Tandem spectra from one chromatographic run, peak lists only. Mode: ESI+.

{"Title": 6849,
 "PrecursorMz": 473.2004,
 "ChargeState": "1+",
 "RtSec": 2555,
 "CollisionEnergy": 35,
 "ms2": [[189.0873, 92], [204.1544, 130], [207.0434, 525], [225.1554, 404], [243.2304, 125], [249.0192, 127], [253.2791, 146], [293.1808, 111], [311.1974, 289], [321.0031, 310], [324.2329, 156], [367.1270, 179], [368.2194, 90], [387.1700, 128], [411.1808, 218], [413.2743, 204], [423.2235, 81], [429.2214, 520], [437.0583, 319], [445.1229, 169], [455.1838, 1000], [456.1545, 898]]}

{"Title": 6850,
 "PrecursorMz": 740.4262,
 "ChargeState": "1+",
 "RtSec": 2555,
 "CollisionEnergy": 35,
 "ms2": [[264.9674, 25], [309.1340, 36], [353.1129, 28], [397.0932, 26], [473.2197, 29], [517.1210, 26], [560.6505, 102], [561.2778, 1000], [722.2784, 35]]}

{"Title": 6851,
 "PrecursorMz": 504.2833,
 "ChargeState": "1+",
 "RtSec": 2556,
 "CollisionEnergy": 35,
 "ms2": [[147.0392, 33], [190.9529, 28], [203.0947, 44], [205.0149, 43], [235.0806, 36], [249.0235, 33], [293.0930, 62], [334.8837, 48], [380.9708, 144], [395.1607, 92], [422.4331, 180], [423.0738, 1000], [440.9748, 37], [469.2043, 38], [486.2305, 49], [487.2471, 88]]}

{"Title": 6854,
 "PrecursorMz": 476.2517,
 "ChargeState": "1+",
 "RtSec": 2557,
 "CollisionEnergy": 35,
 "ms2": [[382.0367, 25], [423.1706, 124], [423.9608, 1000], [441.2074, 81], [441.9737, 218]]}

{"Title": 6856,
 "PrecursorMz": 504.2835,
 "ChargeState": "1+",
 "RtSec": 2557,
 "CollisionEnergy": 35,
 "ms2": [[147.0744, 37], [190.8947, 24], [203.1164, 25], [205.0049, 45], [249.0746, 40], [293.0728, 63], [335.1300, 37], [380.9670, 112], [395.0904, 72], [422.3327, 96], [422.9739, 1000], [440.9499, 42], [486.2114, 43], [487.2705, 46]]}

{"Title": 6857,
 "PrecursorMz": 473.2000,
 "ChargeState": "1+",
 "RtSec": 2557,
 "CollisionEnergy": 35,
 "ms2": [[174.9340, 77], [188.9352, 76], [207.2126, 104], [225.0839, 179], [266.2366, 73], [309.0507, 64], [311.1140, 269], [320.9225, 147], [333.1483, 103], [338.1825, 97], [357.0373, 123], [367.1883, 88], [368.3161, 65], [369.2780, 118], [370.1946, 129], [413.4011, 122], [429.1978, 429], [431.5126, 141], [445.2339, 64], [453.7302, 93], [455.1684, 1000], [455.9441, 294]]}

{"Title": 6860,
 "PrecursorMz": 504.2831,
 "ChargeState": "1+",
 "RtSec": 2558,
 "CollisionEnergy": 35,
 "ms2": [[146.8873, 48], [191.0208, 30], [203.0717, 37], [204.9231, 49], [235.0930, 34], [248.9673, 47], [279.0175, 21], [293.1007, 66], [335.0437, 51], [380.9641, 114], [395.0838, 85], [423.1650, 1000], [440.9177, 59], [486.2629, 61], [487.2606, 39]]}

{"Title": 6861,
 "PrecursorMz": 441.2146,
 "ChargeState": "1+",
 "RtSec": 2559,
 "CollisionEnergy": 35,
 "ms2": [[193.1398, 84], [218.0482, 33], [229.1620, 55], [233.0867, 57], [245.1048, 117], [247.8057, 38], [261.2566, 66], [271.1637, 68], [279.2029, 364], [289.0512, 717], [309.3860, 39], [355.2112, 43], [367.8709, 39], [369.1653, 34], [376.9792, 62], [379.2771, 35], [381.4613, 42], [395.1630, 76], [397.3399, 1000], [423.2810, 247], [424.4599, 133], [432.4333, 46]]}

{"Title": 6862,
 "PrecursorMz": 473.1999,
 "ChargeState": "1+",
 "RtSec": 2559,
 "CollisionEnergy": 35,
 "ms2": [[171.1151, 97], [207.1531, 250], [211.0738, 144], [248.8787, 127], [267.1001, 143], [285.1648, 190], [287.2719, 103], [294.2525, 158], [298.3409, 104], [300.3356, 134], [308.9831, 174], [311.3286, 240], [317.3529, 108], [394.9633, 277], [405.4638, 182], [419.5018, 161], [427.3724, 258], [429.1711, 838], [437.0697, 323], [445.3130, 140], [455.3097, 1000], [456.2009, 520]]}

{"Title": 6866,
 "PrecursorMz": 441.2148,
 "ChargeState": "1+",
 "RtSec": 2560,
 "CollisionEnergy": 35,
 "ms2": [[126.8772, 52], [185.0225, 87], [191.0506, 41], [193.0878, 147], [227.0042, 33], [232.9694, 79], [245.0816, 212], [261.2061, 101], [270.9182, 96], [279.1787, 363], [289.1650, 1000], [310.1992, 66], [355.2943, 116], [367.6721, 45], [377.3841, 37], [378.4054, 31], [379.2279, 42], [383.3204, 43], [384.1763, 35], [397.2065, 819], [423.3662, 521], [424.3369, 182]]}

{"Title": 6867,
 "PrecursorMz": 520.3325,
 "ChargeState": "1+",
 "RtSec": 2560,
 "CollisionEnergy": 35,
 "ms2": [[429.2880, 143], [503.1783, 1000]]}

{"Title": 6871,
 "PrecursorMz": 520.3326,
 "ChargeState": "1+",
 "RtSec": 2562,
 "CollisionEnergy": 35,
 "ms2": [[429.2580, 128], [503.1044, 1000]]}

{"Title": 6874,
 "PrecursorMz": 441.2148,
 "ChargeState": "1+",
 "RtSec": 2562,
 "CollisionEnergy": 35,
 "ms2": [[205.0061, 104], [233.1764, 175], [245.0713, 198], [257.2465, 44], [261.2201, 197], [271.2245, 118], [279.1716, 641], [280.2601, 65], [289.1902, 610], [332.7219, 51], [353.1559, 108], [366.4161, 53], [367.7964, 57], [376.3043, 65], [381.1385, 48], [382.0139, 55], [395.1549, 71], [397.2744, 1000], [405.0677, 132], [409.6949, 104], [423.3157, 574], [432.3044, 44]]}

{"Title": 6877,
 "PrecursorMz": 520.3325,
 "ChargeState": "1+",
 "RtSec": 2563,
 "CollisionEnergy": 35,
 "ms2": [[429.1731, 139], [503.1722, 1000]]}

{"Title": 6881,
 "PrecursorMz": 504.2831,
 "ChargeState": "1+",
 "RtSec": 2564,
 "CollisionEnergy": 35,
 "ms2": [[147.0536, 24], [190.9535, 32], [235.0941, 33], [278.8454, 28], [411.1185, 55], [425.0308, 38], [453.0882, 1000]]}

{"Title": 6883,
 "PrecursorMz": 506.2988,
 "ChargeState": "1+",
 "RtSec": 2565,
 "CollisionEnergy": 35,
 "ms2": [[147.0303, 29], [191.0541, 27], [235.0355, 33], [278.8437, 21], [410.9930, 60], [425.1080, 23], [453.0702, 1000]]}

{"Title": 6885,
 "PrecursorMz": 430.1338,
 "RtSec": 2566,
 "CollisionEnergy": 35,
 "ms2": [[133.0057, 53], [147.0070, 87], [177.0504, 49], [221.1060, 35], [230.7486, 44], [248.9687, 62], [297.1331, 42], [384.7370, 229], [385.3385, 1000], [394.8128, 42], [412.4013, 49]]}

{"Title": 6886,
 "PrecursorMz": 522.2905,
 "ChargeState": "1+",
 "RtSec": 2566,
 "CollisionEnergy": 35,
 "ms2": [[430.3258, 63], [431.2445, 99], [469.1526, 22], [486.5410, 24], [504.2409, 385], [505.1805, 1000]]}

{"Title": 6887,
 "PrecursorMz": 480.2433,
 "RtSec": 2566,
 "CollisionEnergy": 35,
 "ms2": [[150.9143, 54], [301.0109, 22], [317.9640, 32], [417.1077, 20], [426.4615, 79], [427.3264, 34], [434.2024, 20], [444.4504, 60], [462.1507, 140], [463.2888, 1000], [471.1791, 63]]}

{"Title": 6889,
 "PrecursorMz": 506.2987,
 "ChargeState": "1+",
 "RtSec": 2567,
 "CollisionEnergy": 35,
 "ms2": [[147.0160, 26], [191.0182, 30], [234.9807, 28], [410.9992, 56], [453.0494, 1000]]}

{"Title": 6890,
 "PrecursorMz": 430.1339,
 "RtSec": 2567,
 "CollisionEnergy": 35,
 "ms2": [[133.0463, 21], [146.9704, 78], [176.9863, 61], [221.2050, 22], [230.7425, 52], [248.9105, 77], [265.0611, 30], [267.0070, 25], [278.7932, 21], [297.2537, 102], [341.2903, 51], [368.7160, 22], [385.1333, 1000], [394.4230, 65], [395.1135, 33], [411.1334, 31], [412.2936, 66], [413.2675, 24]]}

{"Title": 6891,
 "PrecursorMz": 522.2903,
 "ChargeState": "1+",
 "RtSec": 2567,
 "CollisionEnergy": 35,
 "ms2": [[314.6963, 21], [341.2286, 23], [393.0163, 22], [429.2041, 39], [430.1296, 31], [431.1793, 130], [504.5306, 401], [505.3431, 1000]]}

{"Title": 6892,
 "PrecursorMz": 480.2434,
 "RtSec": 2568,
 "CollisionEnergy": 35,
 "ms2": [[145.1253, 49], [150.9375, 260], [169.1414, 69], [195.1234, 41], [197.1070, 51], [236.7793, 119], [302.6761, 35], [312.9743, 103], [317.2976, 32], [318.2069, 53], [333.3606, 40], [391.7993, 45], [402.3319, 51], [420.3003, 48], [425.8200, 54], [427.0278, 198], [444.1392, 55], [445.0139, 106], [452.3080, 45], [462.2035, 394], [463.1721, 1000], [471.1844, 227]]}

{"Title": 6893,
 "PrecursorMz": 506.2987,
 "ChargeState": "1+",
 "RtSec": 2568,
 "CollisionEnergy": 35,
 "ms2": [[190.8835, 21], [412.0533, 48], [453.3839, 150], [454.1072, 1000]]}

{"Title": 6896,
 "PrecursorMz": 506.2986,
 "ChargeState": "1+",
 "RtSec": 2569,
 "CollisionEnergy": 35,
 "ms2": [[190.9982, 29], [412.0481, 61], [453.3783, 131], [454.0938, 1000]]}

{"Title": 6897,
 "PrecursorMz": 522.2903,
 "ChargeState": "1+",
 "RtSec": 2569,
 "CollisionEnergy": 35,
 "ms2": [[310.0003, 20], [314.7651, 42], [323.0603, 32], [431.2801, 125], [455.0446, 28], [460.1174, 24], [478.2366, 30], [504.1912, 181], [505.1776, 1000]]}

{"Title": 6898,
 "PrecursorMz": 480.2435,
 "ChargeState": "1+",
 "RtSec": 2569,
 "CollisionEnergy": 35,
 "ms2": [[151.0338, 359], [238.9030, 50], [257.0667, 47], [259.1051, 49], [312.3668, 112], [313.1400, 92], [318.0995, 191], [319.1725, 45], [351.1317, 60], [393.6977, 67], [396.9397, 70], [413.6883, 45], [420.4577, 271], [426.9799, 113], [434.1125, 125], [437.3759, 62], [444.1015, 158], [445.1304, 75], [452.5271, 119], [462.4175, 586], [463.3592, 1000], [471.3021, 94]]}

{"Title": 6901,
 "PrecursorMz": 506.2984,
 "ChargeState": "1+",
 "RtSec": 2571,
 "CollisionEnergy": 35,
 "ms2": [[236.0456, 22], [411.9708, 58], [453.5167, 228], [454.1170, 1000]]}

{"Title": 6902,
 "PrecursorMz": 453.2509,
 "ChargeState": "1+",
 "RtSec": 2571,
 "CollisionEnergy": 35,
 "ms2": [[145.0903, 58], [147.0573, 1000], [189.0802, 30], [191.0100, 907], [208.9904, 27], [214.1998, 31], [216.8969, 29], [235.1140, 226], [277.0352, 53], [278.9012, 212], [321.1727, 32], [323.0829, 68], [325.3983, 50], [365.0766, 23], [367.1410, 43], [371.7189, 26], [380.3473, 30], [409.2303, 44], [411.0917, 405], [425.3406, 27], [435.2905, 320], [443.7270, 33]]}

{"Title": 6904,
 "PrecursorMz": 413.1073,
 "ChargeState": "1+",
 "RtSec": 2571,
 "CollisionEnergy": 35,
 "ms2": [[180.9578, 162], [183.0208, 151], [233.0901, 360], [289.1693, 1000], [296.3183, 128], [312.9784, 200], [321.2863, 291], [329.2952, 273], [347.1138, 140], [350.0683, 220], [353.6732, 159], [359.1493, 323], [366.9988, 174], [372.4397, 243], [373.3157, 163], [377.4208, 241], [379.3664, 254], [381.4715, 591], [383.1988, 813], [385.3368, 355], [394.1926, 476], [395.1036, 161]]}

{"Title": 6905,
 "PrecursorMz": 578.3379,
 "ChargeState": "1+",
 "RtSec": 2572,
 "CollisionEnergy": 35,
 "ms2": [[235.0355, 26], [323.0671, 28], [367.0656, 24], [455.0295, 20], [543.1043, 94], [561.1340, 1000]]}

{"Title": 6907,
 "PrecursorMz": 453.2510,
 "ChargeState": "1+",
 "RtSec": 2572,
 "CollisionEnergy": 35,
 "ms2": [[145.0223, 37], [146.9384, 1000], [188.9422, 43], [191.1024, 593], [235.0800, 421], [273.2900, 21], [278.8664, 258], [291.2984, 38], [321.0488, 46], [329.3431, 29], [367.0379, 60], [409.1541, 96], [411.0156, 230], [417.1182, 41], [435.2362, 181]]}

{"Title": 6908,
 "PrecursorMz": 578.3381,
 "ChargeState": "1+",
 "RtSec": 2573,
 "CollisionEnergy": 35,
 "ms2": [[235.1386, 27], [279.0200, 22], [323.1873, 30], [367.0762, 21], [455.0373, 22], [515.1537, 22], [543.1909, 97], [561.1523, 1000]]}

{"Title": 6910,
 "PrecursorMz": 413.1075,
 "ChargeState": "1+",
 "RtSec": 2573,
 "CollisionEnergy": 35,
 "ms2": [[173.0779, 435], [199.1101, 390], [226.1075, 204], [249.0252, 529], [270.1475, 1000], [289.0025, 389], [307.0599, 746], [328.4012, 219], [331.1000, 437], [337.2052, 358], [337.9069, 328], [340.0784, 448], [341.2817, 560], [353.1786, 623], [362.9347, 385], [365.3476, 248], [367.3207, 390], [377.1207, 813], [394.1924, 958], [396.3388, 339], [398.3376, 588], [404.1588, 618]]}

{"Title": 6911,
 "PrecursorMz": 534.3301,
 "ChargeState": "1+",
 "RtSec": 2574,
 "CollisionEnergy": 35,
 "ms2": [[190.9467, 185], [234.9533, 124], [279.0290, 88], [322.8358, 21], [411.0810, 107], [453.0078, 1000]]}

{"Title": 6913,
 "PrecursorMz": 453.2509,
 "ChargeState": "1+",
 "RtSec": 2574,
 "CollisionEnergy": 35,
 "ms2": [[144.8627, 21], [147.0005, 1000], [188.9716, 88], [190.9959, 777], [193.1520, 24], [232.9442, 38], [234.9441, 481], [277.0462, 36], [278.9063, 225], [291.0854, 20], [321.0817, 43], [323.0005, 47], [324.6961, 29], [333.2135, 21], [365.1308, 27], [367.0988, 65], [409.2007, 90], [410.9539, 253], [425.2848, 23], [435.2746, 115], [436.4180, 36], [437.0191, 34]]}

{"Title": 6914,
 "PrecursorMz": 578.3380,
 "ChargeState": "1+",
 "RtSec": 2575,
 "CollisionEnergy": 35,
 "ms2": [[235.0371, 24], [279.1303, 26], [323.1010, 34], [367.1368, 25], [515.2312, 26], [543.1502, 107], [561.1930, 1000]]}

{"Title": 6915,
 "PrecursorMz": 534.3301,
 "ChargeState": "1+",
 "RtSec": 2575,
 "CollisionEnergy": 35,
 "ms2": [[190.9667, 193], [235.0140, 143], [278.8850, 89], [411.0421, 147], [452.4965, 102], [453.1860, 1000]]}

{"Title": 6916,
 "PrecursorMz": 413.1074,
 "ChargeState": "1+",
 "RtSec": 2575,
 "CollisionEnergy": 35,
 "ms2": [[164.0513, 138], [239.2245, 116], [251.0943, 263], [252.1205, 147], [257.0737, 128], [261.2777, 112], [273.3019, 147], [285.0886, 158], [314.9795, 96], [325.2669, 318], [335.2633, 100], [353.1686, 170], [358.3643, 122], [366.8929, 131], [369.3068, 143], [374.1009, 237], [384.4185, 126], [385.1342, 171], [386.3603, 159], [394.2046, 128], [395.2277, 1000], [397.2228, 133]]}

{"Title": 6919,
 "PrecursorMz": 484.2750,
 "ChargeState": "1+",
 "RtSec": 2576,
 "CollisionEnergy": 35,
 "ms2": [[275.0652, 21], [317.2408, 51], [332.9851, 44], [335.0320, 153], [353.2444, 51], [391.3440, 33], [404.2708, 23], [420.2608, 43], [422.4086, 20], [441.6823, 21], [448.3365, 138], [457.2962, 26], [466.3588, 1000], [467.2788, 207]]}

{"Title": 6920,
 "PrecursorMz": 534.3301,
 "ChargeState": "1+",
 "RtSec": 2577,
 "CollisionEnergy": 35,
 "ms2": [[191.0435, 173], [234.9410, 123], [278.9131, 81], [411.0055, 106], [453.0505, 1000]]}

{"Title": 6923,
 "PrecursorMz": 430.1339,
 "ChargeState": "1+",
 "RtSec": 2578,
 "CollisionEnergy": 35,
 "ms2": [[132.9100, 48], [146.9377, 95], [177.0786, 38], [212.8486, 24], [221.0271, 27], [231.0916, 86], [231.9377, 27], [248.9387, 70], [250.1738, 38], [278.9638, 33], [297.1522, 28], [309.0433, 20], [341.2362, 60], [373.1320, 21], [377.9749, 39], [385.1844, 1000], [386.2013, 97], [395.3478, 39], [412.3634, 22], [413.8633, 38]]}

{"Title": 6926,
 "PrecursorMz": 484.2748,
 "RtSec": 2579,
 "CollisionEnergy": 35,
 "ms2": [[274.9918, 39], [289.0910, 32], [303.2047, 29], [305.2698, 22], [311.3062, 21], [317.1800, 78], [333.1522, 52], [335.1275, 461], [353.1426, 151], [388.4021, 28], [391.2177, 164], [398.3087, 20], [420.2333, 60], [430.3905, 25], [438.3707, 44], [439.4598, 54], [442.2925, 60], [448.2505, 146], [457.3312, 140], [466.3835, 1000], [467.3048, 471], [475.0680, 124]]}

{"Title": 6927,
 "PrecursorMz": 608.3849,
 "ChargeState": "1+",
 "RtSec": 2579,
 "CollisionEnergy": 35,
 "ms2": [[353.1249, 21], [397.1522, 21], [503.3475, 23], [547.1701, 23], [591.2156, 1000]]}

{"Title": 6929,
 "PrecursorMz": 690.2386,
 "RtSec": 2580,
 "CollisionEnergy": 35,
 "ms2": [[246.1225, 53], [252.1307, 46], [270.1401, 1000], [271.0419, 109], [288.2310, 209], [313.2892, 24], [366.1847, 22], [379.1260, 46], [384.2336, 141], [402.2135, 135], [420.1661, 595], [439.1276, 34], [457.2358, 48], [475.1191, 23], [540.2495, 306], [558.2708, 352], [672.2795, 62]]}

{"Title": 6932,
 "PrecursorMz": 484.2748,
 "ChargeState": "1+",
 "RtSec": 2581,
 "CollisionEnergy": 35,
 "ms2": [[245.1318, 38], [275.2068, 33], [317.1300, 59], [322.0820, 53], [333.1630, 92], [335.1511, 686], [352.7143, 56], [353.3622, 191], [391.0898, 175], [395.3084, 30], [398.1294, 39], [407.4659, 28], [409.3625, 31], [438.3205, 38], [440.5210, 31], [441.2171, 33], [442.3252, 38], [448.2972, 56], [457.4146, 50], [466.4106, 601], [467.3153, 1000], [475.0564, 130]]}

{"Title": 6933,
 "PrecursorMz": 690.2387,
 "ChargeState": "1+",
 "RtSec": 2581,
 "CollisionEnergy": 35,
 "ms2": [[246.2172, 38], [252.1935, 62], [270.1075, 1000], [271.0698, 102], [288.2085, 227], [313.2039, 31], [379.1660, 60], [384.2189, 127], [402.2346, 161], [420.2474, 587], [439.0171, 25], [457.1772, 52], [475.1581, 31], [540.2403, 307], [558.2203, 365], [672.2874, 35]]}

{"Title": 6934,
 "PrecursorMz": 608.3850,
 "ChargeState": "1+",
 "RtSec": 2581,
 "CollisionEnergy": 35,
 "ms2": [[353.0527, 23], [591.1699, 1000]]}

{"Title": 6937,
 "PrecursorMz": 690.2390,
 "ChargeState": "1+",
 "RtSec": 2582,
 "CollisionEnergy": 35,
 "ms2": [[246.0459, 48], [252.2112, 50], [270.1743, 1000], [271.1642, 83], [288.1370, 228], [313.2550, 21], [379.1761, 66], [384.1833, 122], [402.2017, 163], [420.1870, 577], [439.3428, 23], [457.1168, 53], [475.0049, 30], [540.3068, 305], [558.2341, 347], [672.2953, 50]]}

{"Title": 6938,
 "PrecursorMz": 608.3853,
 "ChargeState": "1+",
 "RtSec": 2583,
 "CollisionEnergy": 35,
 "ms2": [[309.0838, 21], [353.1335, 21], [503.3353, 21], [547.2798, 24], [591.1861, 1000]]}

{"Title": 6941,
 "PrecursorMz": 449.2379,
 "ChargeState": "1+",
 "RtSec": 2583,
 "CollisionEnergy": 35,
 "ms2": [[221.1422, 88], [250.9792, 163], [266.9520, 87], [269.2117, 254], [283.9920, 73], [287.1776, 835], [299.1414, 86], [316.1454, 66], [317.3691, 88], [318.3601, 65], [341.1154, 74], [359.2043, 107], [379.4225, 89], [391.2734, 96], [403.3318, 108], [404.9539, 108], [413.0457, 245], [417.2299, 77], [421.3610, 124], [431.2507, 1000], [432.4311, 152], [440.1166, 161]]}

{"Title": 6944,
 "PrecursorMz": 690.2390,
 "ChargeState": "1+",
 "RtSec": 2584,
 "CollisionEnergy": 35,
 "ms2": [[246.2173, 46], [252.1749, 51], [270.1377, 1000], [271.1632, 220], [272.1372, 27], [288.1741, 231], [289.2192, 27], [379.1730, 59], [384.1519, 113], [385.2079, 29], [402.1913, 162], [403.3076, 25], [420.1827, 619], [421.3078, 105], [439.1869, 25], [457.1324, 48], [475.1611, 27], [540.2854, 285], [541.2742, 76], [558.2748, 329], [559.3879, 81], [672.1966, 48]]}

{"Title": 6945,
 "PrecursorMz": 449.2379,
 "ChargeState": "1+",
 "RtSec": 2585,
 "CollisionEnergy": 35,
 "ms2": [[197.1555, 60], [213.1632, 68], [215.2272, 140], [233.1488, 146], [251.2385, 116], [269.0977, 247], [271.2936, 105], [287.1653, 972], [325.0351, 59], [347.0966, 66], [361.4044, 108], [368.8238, 127], [389.3212, 114], [390.3219, 86], [394.0899, 124], [395.2289, 61], [405.4170, 185], [413.2135, 198], [418.9228, 73], [421.1960, 75], [431.2793, 1000], [432.2215, 272]]}

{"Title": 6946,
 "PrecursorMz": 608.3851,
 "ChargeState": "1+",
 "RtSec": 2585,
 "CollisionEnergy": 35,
 "ms2": [[271.0674, 477], [433.2275, 27], [548.3254, 22], [591.5676, 120], [592.2781, 1000]]}

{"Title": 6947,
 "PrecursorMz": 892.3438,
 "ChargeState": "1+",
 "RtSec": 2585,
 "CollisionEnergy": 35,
 "ms2": [[390.9874, 365], [433.2454, 214], [466.3581, 514], [487.4800, 365], [657.0580, 493], [688.6180, 155], [712.2687, 757], [715.3642, 420], [729.8441, 564], [731.3378, 714], [746.4551, 212], [751.3150, 476], [760.3035, 233], [763.2001, 200], [772.1524, 184], [812.5487, 410], [844.2622, 300], [857.4780, 675], [860.2398, 219], [860.8537, 465], [874.1448, 642], [875.3849, 1000]]}

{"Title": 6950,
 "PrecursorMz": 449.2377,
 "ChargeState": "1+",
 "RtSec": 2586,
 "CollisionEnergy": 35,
 "ms2": [[232.9995, 214], [251.1194, 202], [254.3105, 137], [269.1732, 212], [287.1465, 930], [294.1694, 79], [317.2359, 339], [325.3700, 148], [326.1984, 94], [353.1052, 155], [359.3784, 105], [361.2424, 152], [389.1068, 114], [390.2441, 75], [404.1945, 96], [405.1409, 296], [413.4785, 319], [421.7826, 71], [431.2225, 1000], [432.2160, 218], [440.2336, 168], [440.9038, 250]]}

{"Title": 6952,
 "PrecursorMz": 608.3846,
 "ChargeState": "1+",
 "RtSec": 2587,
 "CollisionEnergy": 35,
 "ms2": [[271.0461, 390], [433.1451, 29], [548.1766, 25], [574.2171, 20], [591.6058, 105], [592.2259, 1000]]}

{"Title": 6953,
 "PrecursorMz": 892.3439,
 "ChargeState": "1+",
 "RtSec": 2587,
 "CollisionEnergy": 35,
 "ms2": [[255.1469, 776], [319.3233, 163], [412.9691, 208], [426.4607, 283], [463.7669, 172], [520.2468, 312], [542.9586, 250], [579.7018, 262], [643.1597, 274], [666.4241, 375], [729.6101, 323], [730.4168, 1000], [731.3522, 315], [744.0545, 237], [826.3386, 151], [838.4744, 259], [846.7336, 349], [848.3500, 213], [857.4828, 602], [874.7416, 529], [875.4564, 605], [876.0762, 232]]}

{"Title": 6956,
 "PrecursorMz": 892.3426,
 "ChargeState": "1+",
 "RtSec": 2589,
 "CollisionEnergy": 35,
 "ms2": [[361.0796, 156], [474.2173, 312], [520.6117, 222], [574.5319, 252], [583.0233, 231], [607.2357, 237], [655.4537, 181], [698.4354, 143], [712.3934, 153], [715.4691, 153], [730.4202, 1000], [754.6766, 264], [760.1728, 143], [789.7067, 170], [804.5162, 363], [830.3483, 143], [838.4031, 323], [848.1911, 255], [855.8671, 251], [857.1896, 457], [874.1647, 487], [875.1768, 293]]}

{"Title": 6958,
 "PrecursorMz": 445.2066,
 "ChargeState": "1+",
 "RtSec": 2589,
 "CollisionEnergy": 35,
 "ms2": [[161.0297, 94], [172.9538, 91], [197.0968, 244], [236.1601, 176], [239.2163, 131], [265.1087, 476], [269.2629, 106], [276.0505, 105], [283.1740, 800], [305.1832, 183], [313.0872, 115], [383.4188, 97], [387.3388, 122], [391.2126, 137], [399.2262, 93], [401.2563, 252], [409.0102, 145], [427.2835, 1000], [428.1520, 198], [428.9506, 212], [436.1121, 323], [436.8682, 103]]}

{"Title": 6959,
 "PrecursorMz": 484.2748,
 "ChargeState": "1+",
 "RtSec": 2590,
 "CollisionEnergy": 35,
 "ms2": [[275.1290, 49], [305.1581, 26], [317.0671, 39], [323.2823, 29], [333.1818, 109], [335.2075, 254], [353.1576, 144], [391.1563, 130], [392.3501, 23], [395.1322, 20], [441.3346, 66], [449.4141, 23], [467.2228, 1000], [468.3038, 133]]}

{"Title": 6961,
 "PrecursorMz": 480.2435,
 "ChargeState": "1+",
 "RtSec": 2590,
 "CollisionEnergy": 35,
 "ms2": [[197.9187, 25], [273.1237, 40], [319.1380, 44], [334.9961, 25], [348.8373, 36], [361.1400, 23], [414.4817, 27], [415.0847, 22], [420.2037, 29], [427.2142, 46], [437.2677, 28], [445.2918, 82], [446.1458, 23], [453.4582, 28], [463.2613, 1000], [464.2542, 83]]}

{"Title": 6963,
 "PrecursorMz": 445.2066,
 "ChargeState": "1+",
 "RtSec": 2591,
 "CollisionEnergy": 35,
 "ms2": [[160.8953, 122], [197.0131, 586], [221.0821, 165], [247.1353, 176], [249.9054, 63], [253.0278, 60], [265.2214, 241], [267.0712, 69], [283.0700, 491], [313.2149, 162], [324.3289, 97], [351.0440, 84], [371.0102, 104], [387.1161, 108], [391.3025, 63], [401.1544, 286], [409.1343, 182], [415.1685, 75], [417.3129, 65], [427.2049, 1000], [429.0942, 99], [436.3151, 278]]}

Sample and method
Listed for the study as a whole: Petroselinum crispum, blank sample
Mass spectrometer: LTQ-FT (Thermo Fisher Scientific)
This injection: organism: Petroselinum crispum; treatment: greenhouse grown, 34S labeled; tissue: shoot; cultivar: Paramount
Data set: LC-MS analysis of parsley
